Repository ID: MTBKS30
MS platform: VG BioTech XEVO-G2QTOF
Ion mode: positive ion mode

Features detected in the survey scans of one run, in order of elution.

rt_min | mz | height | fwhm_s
2.75 | 132.044 | 8.9e2 | 5
2.75 | 182.569 | 5.7e2 | 8
2.75 | 347.131 | 2.6e2 | 8
2.75 | 358.666 | 1.3e2 | 11
2.79 | 660.278 | 3.1e2 | 6
2.79 | 665.208 | 2.5e2 | 9
2.81 | 375.690 | 5.8e2 | 12
2.81 | 374.684 | 3.6e2 | 14
2.83 | 609.266 | 6.0e2 | 9
2.83 | 375.685 | 5.1e2 | 12
2.83 | 454.644 | 5.0e2 | 16
2.83 | 105.070 | 4.8e2 | 8
2.83 | 130.065 | 3.0e2 | 7
2.83 | 387.151 | 2.7e2 | 9
2.83 | 603.212 | 2.6e2 | 12
2.83 | 601.214 | 2.1e2 | 13
2.85 | 542.705 | 1.5e2 | 14
2.86 | 388.233 | 2.0e2 | 6
2.86 | 472.234 | 1.7e2 | 13
2.86 | 482.171 | 1.3e2 | 9
2.86 | 455.161 | 1.3e2 | 12
2.87 | 387.142 | 4.4e2 | 7
2.87 | 556.281 | 4.3e2 | 6
2.87 | 636.313 | 2.6e2 | 9
2.87 | 374.673 | 1.8e2 | 8
2.87 | 549.217 | 1.5e2 | 7
2.91 | 165.055 | 4.4e2 | 7
2.91 | 453.639 | 3.9e2 | 10
2.91 | 411.161 | 2.2e2 | 10
2.91 | 225.110 | 1.8e2 | 7
2.92 | 532.198 | 9.2e2 | 4
2.92 | 518.245 | 7.3e2 | 6
2.92 | 325.099 | 5.8e2 | 7
2.92 | 207.108 | 1.9e2 | 10
2.92 | 196.063 | 1.6e2 | 5
2.92 | 404.153 | 1.4e2 | 10
2.94 | 207.101 | 7.5e2 | 17
2.94 | 323.164 | 4.2e2 | 4
2.94 | 147.077 | 2.8e2 | 7
2.94 | 483.179 | 1.5e2 | 9
2.95 | 183.065 | 8.4e2 | 3
2.95 | 388.151 | 6.3e2 | 7
2.95 | 469.214 | 3.6e2 | 4
2.95 | 544.728 | 2.2e2 | 5
2.95 | 133.060 | 1.4e2 | 4
2.96 | 141.959 | 2.9e2 | 9
2.96 | 544.713 | 2.8e2 | 13
2.96 | 111.021 | 2.5e2 | 4
2.96 | 308.191 | 2.3e2 | 7
2.96 | 838.302 | 2.3e2 | 22
2.96 | 189.094 | 1.9e2 | 7
2.96 | 490.211 | 1.8e2 | 5
2.96 | 181.087 | 1.7e2 | 9
2.96 | 326.100 | 1.3e2 | 5
2.97 | 840.305 | 6.3e2 | 4
2.97 | 194.077 | 2.0e2 | 3
2.97 | 240.633 | 1.7e2 | 2
2.98 | 490.170 | 8.7e2 | 6
2.98 | 182.984 | 2.6e2 | 3
2.98 | 490.176 | 7.4e2 | 4
2.98 | 121.064 | 2.5e2 | 8
2.98 | 853.340 | 1.4e2 | 3
2.98 | 601.204 | 1.3e2 | 9
2.99 | 603.217 | 9.0e2 | 10
2.99 | 841.320 | 5.1e2 | 7
2.99 | 438.142 | 4.8e2 | 2
2.99 | 169.974 | 2.4e2 | 4
2.99 | 121.028 | 2.0e2 | 2
2.99 | 390.692 | 2.0e2 | 5
2.99 | 516.230 | 1.7e2 | 4
2.99 | 453.649 | 1.6e2 | 2
2.99 | 854.335 | 8.1e2 | 15
2.99 | 339.046 | 3.3e2 | 3
2.99 | 388.656 | 3.1e2 | 4
2.99 | 354.002 | 2.9e2 | 3
2.99 | 320.162 | 2.9e2 | 2
2.99 | 358.663 | 2.3e2 | 8
2.99 | 375.187 | 2.1e2 | 3
2.99 | 426.142 | 1.9e2 | 3
2.99 | 128.954 | 1.7e2 | 3
2.99 | 202.949 | 1.6e2 | 9
2.99 | 856.340 | 1.6e2 | 3
2.99 | 284.641 | 1.6e2 | 2
3.00 | 389.157 | 8.2e2 | 6
3.00 | 153.054 | 7.2e2 | 3
3.00 | 548.265 | 3.1e2 | 4
3.00 | 186.954 | 2.5e2 | 12
3.00 | 348.144 | 2.2e2 | 3
3.00 | 171.991 | 1.7e2 | 5
3.00 | 822.308 | 4.0e2 | 12
3.00 | 250.129 | 3.6e2 | 12
3.00 | 359.178 | 3.2e2 | 4
3.00 | 169.978 | 2.5e2 | 4
3.00 | 399.175 | 2.3e2 | 1
3.00 | 503.250 | 1.8e2 | 5
3.00 | 455.150 | 1.5e2 | 4
3.01 | 180.101 | 4.5e2 | 5
3.01 | 322.635 | 4.4e2 | 5
3.01 | 489.209 | 3.7e2 | 19
3.01 | 292.141 | 3.3e2 | 2
3.01 | 480.197 | 2.7e2 | 10
3.01 | 113.963 | 1.7e2 | 18
3.01 | 236.143 | 1.4e2 | 4
3.01 | 186.149 | 1.3e2 | 6
3.02 | 583.276 | 6.9e2 | 3
3.02 | 855.341 | 4.1e2 | 5
3.02 | 532.200 | 3.5e2 | 2
3.02 | 375.684 | 3.1e2 | 6
3.02 | 604.223 | 2.2e2 | 6
3.02 | 602.203 | 1.6e2 | 3
3.02 | 207.065 | 5.8e2 | 3
3.02 | 130.965 | 3.3e2 | 6
3.02 | 478.225 | 2.6e2 | 7
3.02 | 130.161 | 2.3e2 | 6
3.02 | 387.653 | 1.6e2 | 3
3.02 | 112.018 | 1.6e2 | 6
3.05 | 339.106 | 7.7e2 | 3
3.05 | 120.044 | 7.4e2 | 4
3.05 | 138.054 | 4.5e2 | 5
3.05 | 823.303 | 3.0e2 | 6
3.05 | 358.675 | 1.5e2 | 8
3.07 | 309.090 | 8.6e2 | 4
3.07 | 352.126 | 2.6e2 | 7
3.07 | 381.053 | 2.6e2 | 4
3.07 | 403.161 | 2.4e2 | 8
3.07 | 853.322 | 2.0e2 | 9
3.07 | 181.087 | 1.6e2 | 4
3.07 | 154.989 | 1.4e2 | 8
3.08 | 728.171 | 5.1e2 | 3
3.08 | 601.085 | 3.4e2 | 4
3.08 | 395.056 | 2.7e2 | 5
3.08 | 374.075 | 2.0e2 | 4
3.08 | 821.322 | 1.4e2 | 8
3.10 | 145.028 | 8.0e2 | 4
3.10 | 1117.215 | 5.8e2 | 4
3.10 | 190.049 | 5.0e2 | 8
3.10 | 558.610 | 3.8e2 | 3
3.10 | 469.227 | 3.7e2 | 4
3.10 | 179.035 | 3.7e2 | 6
3.10 | 551.123 | 3.6e2 | 3
3.10 | 1114.199 | 1.8e2 | 3
3.10 | 174.152 | 1.6e2 | 8
3.10 | 440.161 | 1.6e2 | 4
3.11 | 354.096 | 5.6e2 | 5
3.11 | 130.048 | 2.9e2 | 21
3.11 | 354.085 | 2.7e2 | 6
3.11 | 171.064 | 1.8e2 | 4
3.11 | 148.057 | 1.8e2 | 3
3.12 | 387.143 | 2.3e2 | 7
3.12 | 660.269 | 2.2e2 | 8
3.12 | 350.673 | 1.4e2 | 5
3.12 | 166.083 | 1.4e2 | 10
3.15 | 219.148 | 6.0e2 | 7
3.15 | 486.218 | 1.7e2 | 8
3.19 | 316.163 | 6.5e2 | 6
3.19 | 431.203 | 3.0e2 | 5
3.19 | 489.705 | 1.9e2 | 14
3.19 | 263.138 | 1.5e2 | 9
3.21 | 165.090 | 2.6e2 | 8
3.21 | 406.212 | 2.0e2 | 9
3.21 | 207.104 | 1.5e2 | 5
3.21 | 181.084 | 1.4e2 | 14
3.22 | 155.069 | 5.7e2 | 9
3.22 | 407.064 | 3.6e2 | 5
3.22 | 149.099 | 3.5e2 | 10
3.22 | 145.099 | 1.8e2 | 14
3.22 | 263.132 | 1.7e2 | 7
3.22 | 153.127 | 1.4e2 | 9
3.22 | 411.171 | 1.3e2 | 8
3.24 | 130.967 | 4.0e2 | 7
3.24 | 729.298 | 2.1e2 | 8
3.25 | 213.075 | 7.5e2 | 4
3.25 | 121.064 | 4.3e2 | 7
3.25 | 200.127 | 3.0e2 | 4
3.25 | 153.055 | 1.3e2 | 8
3.27 | 180.101 | 7.8e2 | 7
3.27 | 131.084 | 7.6e2 | 12
3.27 | 127.039 | 5.7e2 | 5
3.27 | 535.208 | 5.7e2 | 5
3.27 | 97.028 | 4.5e2 | 5
3.27 | 149.095 | 4.2e2 | 4
3.27 | 503.258 | 4.0e2 | 5
3.27 | 403.168 | 3.9e2 | 7
3.27 | 449.216 | 3.2e2 | 5
3.27 | 133.060 | 2.8e2 | 12
3.28 | 145.049 | 3.9e2 | 7
3.28 | 469.249 | 2.2e2 | 13
3.28 | 85.027 | 2.0e2 | 8
3.32 | 178.056 | 6.3e2 | 5
3.32 | 498.220 | 5.2e2 | 10
3.32 | 395.072 | 4.1e2 | 5
3.34 | 551.220 | 1.7e2 | 9
3.35 | 167.106 | 3.9e2 | 12
3.35 | 500.250 | 3.3e2 | 8
3.35 | 171.994 | 1.4e2 | 5
3.36 | 407.138 | 6.2e2 | 7
3.36 | 500.234 | 5.4e2 | 7
3.36 | 499.229 | 2.3e2 | 6
3.36 | 138.055 | 1.8e2 | 7
3.36 | 498.245 | 1.6e2 | 8
